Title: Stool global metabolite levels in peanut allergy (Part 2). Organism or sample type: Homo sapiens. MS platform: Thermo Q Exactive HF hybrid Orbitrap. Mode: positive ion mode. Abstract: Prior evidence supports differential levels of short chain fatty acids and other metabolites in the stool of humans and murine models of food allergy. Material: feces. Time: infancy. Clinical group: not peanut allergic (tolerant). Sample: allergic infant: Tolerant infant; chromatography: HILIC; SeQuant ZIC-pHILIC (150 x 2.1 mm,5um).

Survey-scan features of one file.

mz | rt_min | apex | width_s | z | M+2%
301.1601 | 4.11 | 5.0e5 | 18 | - | -
77.7300 | 4.11 | 2.0e5 | 23 | - | -
287.1122 | 4.11 | 2.0e5 | 21 | - | -
77.7983 | 4.11 | 1.9e5 | 34 | - | -
415.1631 | 4.11 | 1.9e5 | 11 | - | -
77.7416 | 4.11 | 1.7e5 | 11 | - | -
100.2961 | 4.13 | 6.8e5 | 14 | - | -
167.0859 | 4.13 | 4.2e5 | 12 | - | -
77.9418 | 4.13 | 2.6e5 | 12 | - | -
107.8760 | 4.13 | 2.5e5 | 11 | - | -
86.3621 | 4.13 | 2.3e5 | 12 | - | -
86.3612 | 4.13 | 2.3e5 | 17 | - | -
121.7835 | 4.13 | 2.2e5 | 12 | - | -
77.9432 | 4.13 | 2.1e5 | 9 | - | -
96.2227 | 4.13 | 2.0e5 | 17 | - | -
198.5294 | 4.13 | 1.8e5 | 19 | - | -
70.6960 | 4.13 | 1.5e5 | 9 | - | -
77.7867 | 4.13 | 1.4e5 | 27 | - | -
86.3584 | 4.13 | 1.3e5 | 31 | - | -
77.7189 | 4.13 | 1.2e5 | 27 | - | -
100.0640 | 4.16 | 6.6e5 | 12 | - | -
100.1026 | 4.16 | 4.9e5 | 14 | - | -
86.3551 | 4.16 | 1.5e5 | 32 | - | -
70.6903 | 4.16 | 1.3e5 | 20 | - | -
190.0498 | 4.19 | 6.0e5 | 17 | - | -
77.7644 | 4.19 | 2.0e5 | 26 | - | -
100.0629 | 4.21 | 5.7e5 | 20 | - | -
151.0325 | 4.21 | 5.0e5 | 9 | - | -
232.1543 | 4.21 | 4.8e5 | 9 | - | -
199.2456 | 4.21 | 4.5e5 | 21 | - | -
211.1079 | 4.21 | 4.3e5 | 15 | - | -
100.0146 | 4.21 | 4.2e5 | 20 | - | -
100.0500 | 4.21 | 3.9e5 | 23 | - | -
96.2244 | 4.21 | 1.8e5 | 9 | - | -
184.4782 | 4.21 | 1.6e5 | 9 | - | -
159.0573 | 4.21 | 1.4e5 | 32 | - | -
288.1078 | 4.21 | 1.2e5 | 14 | - | -
100.0893 | 4.24 | 5.4e5 | 24 | - | -
100.1013 | 4.24 | 4.4e5 | 17 | - | -
156.1020 | 4.24 | 4.0e5 | 9 | - | -
295.1666 | 4.24 | 3.1e5 | 15 | - | -
195.1132 | 4.24 | 2.1e5 | 15 | - | -
77.9370 | 4.24 | 2.0e5 | 29 | - | -
200.0961 | 4.24 | 1.7e5 | 24 | - | -
77.9393 | 4.24 | 1.4e5 | 29 | - | -
70.6949 | 4.24 | 1.3e5 | 23 | - | -
174.1127 | 4.26 | 7.5e5 | 7 | - | -
100.0902 | 4.26 | 3.8e5 | 29 | - | -
100.1380 | 4.26 | 3.2e5 | 14 | - | -
70.6914 | 4.26 | 1.2e5 | 14 | - | -
300.3377 | 4.29 | 4.9e5 | 12 | - | -
288.1552 | 4.29 | 3.9e5 | 11 | - | -
183.1130 | 4.31 | 4.0e5 | 14 | - | -
249.1270 | 4.31 | 3.9e5 | 4 | - | -
100.3148 | 4.33 | 7.7e5 | 6 | - | -
159.1131 | 4.33 | 6.7e5 | 6 | - | -
104.0709 | 4.33 | 5.4e5 | 11 | - | -
287.1140 | 4.33 | 3.8e5 | 6 | - | -
82.0657 | 4.33 | 3.1e5 | 9 | - | -
130.0865 | 4.33 | 2.9e5 | 14 | - | -
96.2164 | 4.33 | 2.2e5 | 21 | - | -
200.0909 | 4.33 | 1.2e5 | 13 | - | -
213.1597 | 4.33 | 1.2e5 | 12 | - | -
557.2800 | 4.36 | 3.9e5 | 18 | - | -
225.1229 | 4.36 | 3.5e5 | 22 | - | -
228.1339 | 4.36 | 3.4e5 | 14 | - | -
107.8695 | 4.36 | 2.1e5 | 12 | - | -
212.0954 | 4.39 | 7.0e5 | 19 | - | -
151.0968 | 4.39 | 6.2e5 | 6 | - | -
185.1289 | 4.39 | 2.7e5 | 14 | - | -
352.1406 | 4.39 | 1.9e5 | 8 | - | -
77.9368 | 4.39 | 1.2e5 | 20 | - | -
152.1284 | 4.42 | 7.2e5 | 16 | - | -
114.0917 | 4.42 | 5.2e5 | 38 | - | -
164.0932 | 4.42 | 3.5e5 | 13 | - | -
243.1333 | 4.42 | 2.9e5 | 16 | - | -
213.1233 | 4.42 | 2.8e5 | 18 | - | -
239.1391 | 4.42 | 2.2e5 | 10 | - | -
259.1649 | 4.42 | 2.2e5 | 17 | - | -
154.0864 | 4.42 | 1.7e5 | 8 | - | -
337.1767 | 4.44 | 4.7e5 | 20 | - | -
337.1735 | 4.44 | 3.9e5 | 14 | - | -
110.0711 | 4.44 | 3.9e5 | 11 | - | -
551.3212 | 4.44 | 3.8e5 | 22 | - | -
229.1549 | 4.44 | 3.8e5 | 11 | - | -
72.0815 | 4.44 | 3.4e5 | 8 | - | -
206.0850 | 4.44 | 3.3e5 | 15 | - | -
255.1333 | 4.44 | 2.6e5 | 11 | - | -
251.1493 | 4.44 | 2.4e5 | 11 | - | -
301.6632 | 4.44 | 2.4e5 | 14 | - | -
271.0807 | 4.44 | 2.1e5 | 10 | - | -
169.1167 | 4.44 | 2.0e5 | 10 | - | -
184.0973 | 4.47 | 3.7e5 | 24 | - | -
196.0639 | 4.47 | 2.6e5 | 13 | - | -
133.0975 | 4.47 | 2.4e5 | 17 | - | -
174.0761 | 4.47 | 2.1e5 | 13 | - | -
142.0865 | 4.47 | 1.8e5 | 11 | - | -
134.0814 | 4.47 | 1.8e5 | 14 | - | -
828.3446 | 4.50 | 4.9e5 | 15 | - | -
288.1563 | 4.50 | 3.9e5 | 13 | - | -
